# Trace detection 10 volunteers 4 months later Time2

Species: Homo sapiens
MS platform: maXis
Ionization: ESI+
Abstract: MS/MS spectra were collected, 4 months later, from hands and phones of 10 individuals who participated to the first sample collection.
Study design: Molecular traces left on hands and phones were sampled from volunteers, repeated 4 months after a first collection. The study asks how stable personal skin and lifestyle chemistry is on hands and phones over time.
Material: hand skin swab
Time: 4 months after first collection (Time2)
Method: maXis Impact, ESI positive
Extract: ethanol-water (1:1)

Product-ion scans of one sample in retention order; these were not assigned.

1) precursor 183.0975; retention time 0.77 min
97.969, 19
100.026, 14
116.982, 14
141.961, 23
142.061, 15
147.028, 13
149.035, 14
152.063, 13
154.033, 12
156.035, 15
159.966, 25
161.968, 25
168.029, 14
183.098, 100

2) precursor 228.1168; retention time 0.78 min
116.073, 12
128.098, 13
149.098, 10
154.078, 11
156.862, 10
160.071, 12
167.065, 12
171.082, 14
177.077, 14
192.105, 11
209.165, 12
211.107, 12
212.097, 11
228.120, 100

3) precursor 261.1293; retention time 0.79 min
132.107, 19
155.946, 13
178.127, 12
189.066, 17
195.964, 15
196.095, 14
196.140, 13
202.113, 14
230.143, 13
237.060, 15
238.069, 14
239.041, 16
251.081, 16
261.132, 100

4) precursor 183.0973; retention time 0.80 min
95.085, 8
116.067, 7
117.977, 8
124.045, 8
127.938, 8
128.992, 10
134.031, 11
139.033, 8
141.958, 24
153.012, 9
159.967, 12
160.966, 10
161.967, 13
183.097, 100

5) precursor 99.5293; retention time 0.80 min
79.016, 100
87.002, 44
88.004, 52
88.021, 53
88.112, 47
90.980, 17
97.028, 74

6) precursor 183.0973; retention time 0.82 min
131.963, 14
136.985, 12
137.078, 13
140.959, 13
140.990, 14
141.961, 14
142.956, 14
147.035, 16
152.958, 14
158.970, 14
159.973, 24
160.076, 17
174.043, 15
183.100, 100

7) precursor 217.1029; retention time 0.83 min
81.043, 10
100.078, 11
115.005, 10
135.081, 10
157.081, 25
164.995, 11
170.013, 10
172.056, 11
177.011, 16
197.071, 11
198.126, 11
199.124, 10
209.064, 11
217.105, 100

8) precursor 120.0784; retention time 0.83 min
88.028, 23
93.073, 25
103.054, 50
108.041, 23
109.065, 6
111.017, 30
114.978, 25
120.080, 100

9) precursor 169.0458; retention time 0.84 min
110.092, 11
125.017, 13
129.048, 10
135.007, 11
136.057, 11
137.087, 12
138.040, 12
145.058, 11
146.047, 10
147.003, 9
151.036, 11
159.051, 13
161.074, 11
169.046, 100

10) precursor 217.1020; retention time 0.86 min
111.059, 78
124.971, 59
125.987, 78
133.017, 79
133.923, 73
154.072, 62
157.080, 100
191.004, 73
191.077, 62
197.071, 67
199.060, 79
202.132, 58
206.039, 72
215.107, 75

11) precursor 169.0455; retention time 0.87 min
109.038, 7
111.980, 12
112.020, 13
112.108, 10
122.082, 10
123.077, 11
128.987, 10
136.052, 12
140.947, 13
146.926, 7
151.066, 13
152.114, 7
158.957, 8
169.047, 100

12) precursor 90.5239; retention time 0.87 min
79.019, 42
82.513, 59
88.004, 43
88.022, 100
90.526, 60

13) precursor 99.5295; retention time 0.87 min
74.936, 35
77.994, 69
79.017, 72
79.095, 20
88.017, 83
90.007, 71
97.008, 75
97.029, 100

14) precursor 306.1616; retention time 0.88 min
95.080, 33
141.025, 33
148.994, 34
153.049, 33
157.084, 44
175.070, 100
176.078, 44
208.147, 41
217.862, 36
219.135, 60
239.003, 33
286.133, 36
288.167, 40
290.133, 35

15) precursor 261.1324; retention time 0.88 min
105.036, 20
137.059, 23
150.023, 19
185.010, 20
196.067, 21
203.022, 21
205.054, 23
214.095, 19
219.057, 19
239.139, 25
242.149, 39
244.051, 19
245.151, 20
261.132, 100

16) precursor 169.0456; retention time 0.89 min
97.062, 7
108.045, 7
126.090, 7
127.019, 7
127.068, 7
136.048, 8
138.007, 7
146.994, 7
148.026, 9
150.030, 7
150.059, 8
151.080, 8
156.032, 8
169.046, 100

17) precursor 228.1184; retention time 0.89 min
93.071, 17
145.957, 14
154.067, 14
167.065, 21
169.048, 18
181.049, 15
181.071, 15
182.055, 18
183.114, 30
186.108, 18
200.063, 16
204.035, 17
208.072, 18
228.121, 100

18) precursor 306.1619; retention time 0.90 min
101.056, 53
102.056, 54
131.970, 51
132.104, 83
147.078, 55
154.995, 46
157.053, 41
173.044, 51
175.070, 100
228.990, 42
251.049, 42
259.050, 68
268.109, 43
283.215, 43

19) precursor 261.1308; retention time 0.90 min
130.070, 21
132.102, 23
151.048, 21
152.989, 20
160.018, 23
184.029, 24
190.096, 25
193.005, 26
203.027, 35
219.042, 24
234.026, 28
239.052, 23
243.128, 30
261.131, 100

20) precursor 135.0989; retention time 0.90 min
76.038, 55
88.037, 52
89.058, 54
97.992, 54
99.077, 100
104.028, 69
112.965, 52
117.091, 80
125.034, 70
127.068, 46
133.035, 66
135.101, 79

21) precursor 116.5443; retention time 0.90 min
93.019, 82
98.962, 87
105.040, 100
106.883, 15
107.999, 15
114.041, 91
115.003, 91

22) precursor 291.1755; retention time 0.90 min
109.061, 11
113.989, 15
150.030, 15
157.082, 100
158.005, 16
158.093, 11
180.081, 15
215.133, 12
220.990, 12
222.033, 13
231.064, 13
247.001, 12
275.112, 14
289.218, 14

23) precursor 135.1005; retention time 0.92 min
83.046, 54
88.037, 73
89.058, 79
97.992, 99
110.073, 60
110.977, 79
113.964, 74
117.094, 71
117.985, 54
119.048, 100
123.011, 80
127.006, 57
129.032, 84
135.098, 73

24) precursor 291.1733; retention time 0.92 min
101.021, 15
133.097, 17
144.083, 16
157.084, 100
158.085, 20
158.914, 14
159.085, 13
179.078, 14
202.976, 13
212.946, 14
221.120, 15
226.087, 17
254.114, 17
267.995, 17

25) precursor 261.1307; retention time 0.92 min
112.024, 26
132.095, 24
187.065, 27
194.093, 29
197.118, 23
199.090, 28
209.153, 25
215.086, 29
219.012, 27
219.056, 24
242.058, 23
244.007, 23
244.130, 24
261.129, 100

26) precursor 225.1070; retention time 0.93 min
90.052, 56
97.968, 59
110.032, 48
124.089, 72
136.008, 52
152.043, 47
157.086, 47
167.000, 45
179.086, 47
185.059, 62
195.059, 49
203.020, 84
207.139, 53
225.109, 100

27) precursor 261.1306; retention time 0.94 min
82.022, 30
126.967, 39
141.096, 40
155.071, 32
184.107, 30
201.004, 37
203.123, 36
209.063, 30
219.055, 33
224.080, 31
226.195, 37
239.043, 40
244.109, 30
261.128, 100

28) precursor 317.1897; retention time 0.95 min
112.085, 25
129.053, 29
133.053, 27
157.083, 100
158.088, 27
163.111, 27
167.003, 27
185.008, 32
189.065, 27
203.019, 42
217.072, 24
246.029, 24
270.110, 24
299.055, 24

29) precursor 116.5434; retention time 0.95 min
74.928, 39
105.036, 100
108.963, 47
114.954, 40
115.003, 37

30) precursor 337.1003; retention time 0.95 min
125.059, 34
137.064, 33
146.061, 33
178.953, 35
188.068, 54
191.026, 58
203.138, 40
205.095, 40
219.047, 38
251.052, 37
272.148, 35
319.083, 36
335.041, 40
337.104, 100

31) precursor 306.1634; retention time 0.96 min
84.043, 50
86.093, 50
124.011, 49
132.104, 59
136.059, 65
143.082, 49
147.076, 100
174.083, 63
175.071, 74
219.132, 94
221.147, 52
223.117, 50
242.945, 50
306.160, 78

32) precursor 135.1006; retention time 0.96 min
83.053, 100
89.062, 87
97.021, 23
97.988, 39
105.038, 75
115.961, 66
116.982, 37
117.089, 61
122.064, 54
124.027, 68
126.034, 64
132.036, 67
133.056, 74
135.104, 82

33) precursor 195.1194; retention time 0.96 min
126.972, 25
134.959, 24
135.061, 25
138.100, 21
139.040, 21
151.034, 22
157.016, 25
171.053, 22
174.059, 22
175.045, 26
177.015, 22
186.070, 25
189.016, 24
195.122, 100

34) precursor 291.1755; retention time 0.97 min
155.067, 19
156.804, 14
157.082, 100
158.081, 21
161.059, 18
163.132, 17
179.065, 16
198.084, 16
203.022, 16
209.066, 16
247.043, 18
249.022, 18
249.174, 15
268.066, 17

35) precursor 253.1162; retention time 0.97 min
97.060, 18
136.066, 33
139.050, 33
169.041, 41
174.990, 29
175.069, 31
178.073, 51
195.114, 32
207.074, 42
219.180, 49
221.064, 38
230.970, 25
231.224, 14
253.113, 100

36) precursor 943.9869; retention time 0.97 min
399.058, 42
456.893, 42
492.937, 28
543.901, 32
572.993, 33
626.909, 29
644.007, 32
702.132, 29
708.502, 38
731.631, 42
783.081, 36
800.835, 27
919.930, 35
943.998, 100

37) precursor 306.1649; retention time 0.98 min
102.058, 34
132.104, 33
157.079, 32
175.044, 43
175.070, 100
219.107, 34
219.130, 36
220.139, 41
258.041, 33
260.037, 35
273.967, 36
289.070, 36
290.951, 35
306.168, 64

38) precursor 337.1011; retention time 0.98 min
121.035, 44
157.083, 42
183.096, 45
187.084, 44
188.065, 43
189.101, 59
191.030, 40
201.047, 42
205.094, 58
206.084, 44
207.091, 45
256.120, 54
299.076, 43
337.101, 100

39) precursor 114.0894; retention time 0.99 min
97.025, 21
97.992, 20
100.990, 19
101.030, 18
103.050, 14
114.090, 100

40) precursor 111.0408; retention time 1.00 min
85.060, 29
88.022, 75
89.004, 31
97.008, 45
97.028, 54
102.033, 34
102.990, 28
109.017, 43
111.043, 100

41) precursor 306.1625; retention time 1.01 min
86.093, 30
114.058, 31
127.039, 28
132.102, 48
147.076, 35
173.086, 34
175.070, 100
176.073, 50
219.124, 46
229.123, 58
234.946, 32
237.075, 33
257.006, 31
288.154, 56

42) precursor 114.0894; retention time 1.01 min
86.056, 14
96.090, 11
100.938, 9
111.992, 24
112.026, 22
114.090, 100

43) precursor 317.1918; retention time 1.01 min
157.084, 100
158.085, 24
166.995, 25
170.091, 24
185.013, 39
203.030, 24
205.049, 24
207.077, 30
209.009, 25
252.018, 24
258.105, 24
264.996, 31
292.882, 25
315.189, 28

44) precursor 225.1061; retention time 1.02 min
113.099, 28
117.963, 30
120.078, 28
143.954, 27
151.107, 29
161.062, 31
165.062, 35
167.067, 48
182.977, 30
184.102, 28
185.009, 29
191.093, 31
195.078, 32
225.108, 100

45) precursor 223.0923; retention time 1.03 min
105.033, 89
120.077, 66
120.089, 63
141.960, 67
146.977, 71
159.967, 66
166.079, 66
175.008, 88
183.053, 64
185.018, 71
193.082, 76
198.137, 100
200.063, 67
206.130, 70

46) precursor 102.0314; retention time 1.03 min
79.017, 100
82.019, 13
83.057, 11
88.022, 57
91.027, 38
97.029, 49
100.030, 19

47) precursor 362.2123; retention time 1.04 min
99.065, 32
140.065, 30
157.084, 39
188.074, 33
202.999, 31
205.090, 39
215.054, 35
221.079, 33
228.123, 100
269.097, 32
287.070, 38
299.007, 32
313.231, 31
341.091, 28

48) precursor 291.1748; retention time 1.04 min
113.063, 22
142.018, 26
145.050, 21
157.082, 100
158.084, 23
182.085, 20
183.190, 24
194.010, 24
197.045, 21
229.138, 20
233.029, 22
245.067, 23
249.019, 20
262.056, 20

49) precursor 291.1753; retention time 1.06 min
98.057, 27
111.042, 23
129.048, 23
135.054, 22
151.083, 23
157.083, 100
165.054, 26
218.080, 39
232.965, 23
245.072, 22
259.046, 22
263.043, 22
266.979, 23
273.082, 22

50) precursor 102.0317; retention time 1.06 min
79.016, 65
83.046, 26
84.960, 43
87.882, 16
87.914, 25
87.937, 22
88.022, 100
88.069, 12
90.975, 33
91.989, 10
97.027, 34
97.049, 6
100.034, 56

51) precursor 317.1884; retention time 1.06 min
139.054, 10
150.057, 9
155.087, 10
157.038, 13
157.082, 100
166.079, 11
171.060, 9
181.073, 9
183.103, 28
188.074, 9
203.026, 10
207.043, 10
256.193, 9
293.898, 9

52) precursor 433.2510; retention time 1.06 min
114.096, 17
157.086, 15
183.095, 16
198.959, 20
209.044, 15
219.068, 19
226.075, 16
228.119, 100
229.121, 20
297.100, 15
319.109, 17
355.111, 17
375.132, 18
415.180, 18

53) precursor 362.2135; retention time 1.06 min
132.045, 27
132.098, 26
157.081, 59
181.065, 23
209.090, 26
226.129, 27
228.118, 100
228.169, 24
233.038, 29
235.047, 28
279.127, 27
317.107, 23
319.119, 21
341.050, 27

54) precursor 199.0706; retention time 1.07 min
127.075, 66
131.093, 93
135.003, 74
137.059, 68
139.115, 88
156.104, 91
163.074, 100
166.056, 97
166.104, 80
171.045, 70
175.019, 72
179.044, 86
179.110, 93
183.096, 74

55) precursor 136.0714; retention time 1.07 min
93.067, 29
97.988, 33
113.967, 30
115.082, 19
116.030, 24
117.086, 32
117.959, 31
126.039, 32
127.039, 31
132.032, 31
132.980, 22
134.091, 17
136.071, 100

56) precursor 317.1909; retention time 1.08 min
132.102, 23
133.090, 23
149.052, 22
149.069, 24
155.042, 23
157.082, 100
158.081, 22
169.046, 23
183.093, 24
185.011, 38
223.054, 26
236.172, 21
282.074, 21
300.137, 21

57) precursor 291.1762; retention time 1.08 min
107.054, 17
114.089, 18
129.057, 16
142.015, 17
157.082, 100
158.088, 17
191.074, 17
198.083, 15
221.035, 27
231.055, 13
245.090, 13
265.019, 20
269.989, 16
277.079, 15

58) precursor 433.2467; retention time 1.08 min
188.075, 16
206.093, 19
227.127, 19
228.121, 100
229.126, 29
230.122, 15
238.121, 15
239.000, 15
256.124, 17
297.090, 15
297.237, 20
326.032, 19
368.986, 15
384.881, 17

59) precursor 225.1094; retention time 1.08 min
87.043, 47
121.088, 35
136.073, 43
141.955, 39
154.072, 43
155.012, 39
161.966, 47
165.060, 37
178.102, 42
184.981, 67
195.062, 41
203.024, 41
209.098, 43
225.107, 100

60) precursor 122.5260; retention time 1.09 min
79.017, 100
82.026, 21
88.020, 30
91.030, 34
96.028, 29
97.029, 35
99.081, 30
100.033, 66
102.042, 25
104.011, 29
105.068, 28

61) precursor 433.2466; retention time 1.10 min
157.081, 27
185.083, 17
203.027, 14
205.091, 22
207.048, 16
228.119, 100
229.123, 21
249.085, 17
249.123, 15
297.052, 18
303.106, 15
373.176, 15
383.037, 17
389.200, 21

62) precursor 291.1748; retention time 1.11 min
117.096, 37
129.059, 41
140.098, 35
157.082, 100
158.089, 34
165.053, 33
172.087, 37
182.076, 36
183.034, 38
203.995, 35
214.089, 32
249.016, 34
262.095, 34
287.087, 43

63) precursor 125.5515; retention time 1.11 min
84.959, 100
88.953, 30
93.015, 28
95.049, 61
99.077, 33
106.997, 37
107.921, 24
107.950, 15
107.991, 7
110.977, 15
119.035, 38
121.015, 8

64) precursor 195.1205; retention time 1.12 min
89.024, 24
133.090, 20
135.000, 23
135.058, 19
136.070, 38
146.064, 22
151.090, 22
152.063, 25
153.044, 20
164.015, 22
164.066, 24
167.003, 22
181.068, 22
195.120, 100

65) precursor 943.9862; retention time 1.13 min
270.169, 26
339.105, 33
514.890, 29
517.508, 36
602.705, 46
725.099, 30
772.955, 32
801.004, 36
823.573, 32
842.824, 24
853.552, 29
861.636, 25
878.768, 27
943.986, 100

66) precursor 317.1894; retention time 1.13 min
113.065, 22
149.058, 30
157.082, 100
166.030, 16
169.044, 32
181.069, 18
183.097, 55
229.038, 17
232.045, 18
255.133, 15
257.166, 15
270.015, 17
278.140, 17
295.103, 20

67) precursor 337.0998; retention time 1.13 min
144.081, 36
191.022, 38
199.082, 53
201.005, 32
203.115, 46
238.053, 44
240.035, 35
265.064, 32
293.052, 35
300.082, 41
303.186, 32
316.030, 33
317.160, 35
337.102, 100

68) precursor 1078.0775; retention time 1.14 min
132.160, 15
157.082, 100
158.086, 25
159.090, 17
178.881, 16
217.046, 12
228.112, 11
321.231, 12
323.142, 12
367.214, 15
693.363, 12
707.956, 14
811.073, 11
1004.872, 11

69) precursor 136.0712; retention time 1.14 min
92.048, 13
104.067, 23
110.074, 21
113.056, 10
113.998, 13
117.959, 13
124.047, 16
125.016, 22
125.033, 21
125.896, 13
126.851, 5
128.989, 16
132.032, 16
136.072, 100

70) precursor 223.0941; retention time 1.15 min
90.062, 50
111.045, 30
130.052, 32
131.061, 29
142.984, 32
155.978, 37
157.080, 37
159.970, 30
168.005, 35
171.105, 34
176.999, 34
191.091, 29
192.063, 35
223.093, 100

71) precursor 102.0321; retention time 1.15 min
79.016, 100
79.077, 11
79.114, 12
79.941, 8
82.024, 21
84.954, 26
88.022, 96
88.125, 8
97.027, 72
100.030, 29

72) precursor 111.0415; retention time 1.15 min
83.053, 43
88.015, 62
91.028, 41
107.019, 32
108.018, 59
111.041, 100

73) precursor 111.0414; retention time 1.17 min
79.015, 45
82.944, 51
86.991, 45
87.003, 59
90.002, 50
91.018, 52
93.013, 54
95.950, 43
97.028, 100
98.075, 43
100.030, 60
102.032, 43
109.017, 49
111.041, 82

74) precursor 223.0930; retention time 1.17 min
97.961, 30
128.985, 30
129.053, 32
165.134, 28
166.086, 28
167.998, 32
182.961, 27
185.018, 36
189.063, 27
192.060, 34
196.069, 34
205.077, 42
207.026, 30
223.091, 100

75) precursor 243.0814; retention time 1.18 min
107.087, 67
123.047, 52
158.982, 58
162.021, 53
169.026, 68
171.118, 49
180.012, 100
181.050, 60
183.096, 63
183.177, 68
201.107, 86
207.134, 73
217.076, 52
239.003, 53

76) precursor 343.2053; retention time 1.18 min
83.048, 22
105.034, 20
127.055, 24
158.087, 31
163.079, 34
183.055, 23
183.099, 100
184.013, 22
185.005, 20
214.043, 25
217.061, 23
254.994, 21
271.086, 22
318.033, 22

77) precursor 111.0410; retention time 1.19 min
79.016, 81
83.046, 75
87.008, 56
88.006, 38
88.022, 100
89.000, 49
90.007, 38
93.019, 46
97.004, 46
97.024, 33
100.014, 76
100.030, 71
102.032, 51
107.009, 44

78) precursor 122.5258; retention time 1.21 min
88.019, 58
97.991, 67
100.033, 71
100.982, 34
102.010, 100
102.038, 70
104.006, 54
120.024, 75

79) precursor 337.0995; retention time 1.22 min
128.082, 59
129.848, 50
136.069, 57
156.052, 47
171.094, 47
191.031, 100
193.035, 71
194.010, 57
205.094, 48
264.073, 53
265.067, 55
273.059, 47
293.039, 47
319.158, 47

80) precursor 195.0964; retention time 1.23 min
89.058, 54
118.043, 48
123.042, 42
130.963, 35
136.073, 100
137.083, 42
150.086, 39
151.041, 39
153.058, 39
155.035, 40
164.041, 39
173.047, 38
179.065, 34
184.064, 41

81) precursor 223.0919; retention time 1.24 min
120.078, 22
148.993, 20
150.025, 24
162.979, 19
167.083, 19
177.002, 19
177.129, 20
181.090, 23
182.980, 20
183.061, 19
183.103, 25
185.010, 21
195.090, 21
223.089, 100

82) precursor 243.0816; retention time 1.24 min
138.985, 21
157.023, 21
169.072, 21
173.013, 21
175.003, 21
181.052, 23
183.102, 22
191.135, 20
201.098, 22
201.183, 21
219.139, 22
221.002, 20
226.150, 23
243.084, 100

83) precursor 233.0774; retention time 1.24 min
117.053, 45
159.985, 44
160.056, 57
169.070, 78
173.031, 62
185.013, 87
192.999, 51
202.143, 44
207.046, 46
211.065, 44
215.056, 45
217.231, 53
228.966, 64
233.074, 100

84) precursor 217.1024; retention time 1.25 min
101.992, 52
107.085, 40
110.063, 42
125.093, 36
149.013, 46
157.083, 37
173.065, 40
178.185, 39
191.060, 47
195.958, 46
198.142, 41
200.094, 45
215.048, 45
217.104, 100

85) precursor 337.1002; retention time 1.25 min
155.030, 46
159.118, 48
176.108, 51
189.071, 52
191.030, 100
193.118, 43
205.094, 84
207.074, 48
215.022, 48
217.114, 61
305.728, 48
313.206, 54
317.075, 50
332.141, 45

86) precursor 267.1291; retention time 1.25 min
99.041, 26
150.052, 26
161.057, 27
182.093, 29
193.066, 28
195.042, 28
203.022, 27
207.068, 30
221.032, 27
244.007, 27
249.129, 29
262.988, 26
265.087, 31
267.125, 100

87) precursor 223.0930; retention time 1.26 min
99.041, 16
120.083, 14
122.055, 15
131.086, 18
141.960, 14
161.977, 16
166.089, 14
177.098, 14
177.980, 15
181.070, 24
190.088, 16
191.132, 16
209.009, 14
223.092, 100

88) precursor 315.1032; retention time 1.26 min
86.097, 23
105.032, 22
111.055, 21
143.030, 24
144.988, 21
149.059, 25
157.083, 100
169.046, 80
182.083, 21
203.061, 21
229.042, 22
240.072, 21
251.002, 23
313.178, 20

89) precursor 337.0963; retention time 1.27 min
120.078, 40
153.024, 37
157.088, 44
191.027, 59
205.106, 100
264.093, 37
270.015, 39
271.024, 41
273.016, 37
285.138, 40
285.185, 42
290.123, 38
316.009, 39
335.189, 47

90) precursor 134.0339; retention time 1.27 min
77.058, 40
89.060, 30
93.011, 37
97.991, 100
101.012, 41
102.006, 41
110.025, 31
110.980, 29
115.076, 27
115.970, 32
118.034, 29
119.044, 32
123.031, 38
132.032, 35

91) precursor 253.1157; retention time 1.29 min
81.070, 71
82.026, 100
143.113, 88
158.075, 78
165.000, 65
166.035, 64
180.092, 90
186.078, 81
195.067, 78
198.145, 70
210.956, 71
216.050, 64
222.136, 78
235.087, 77
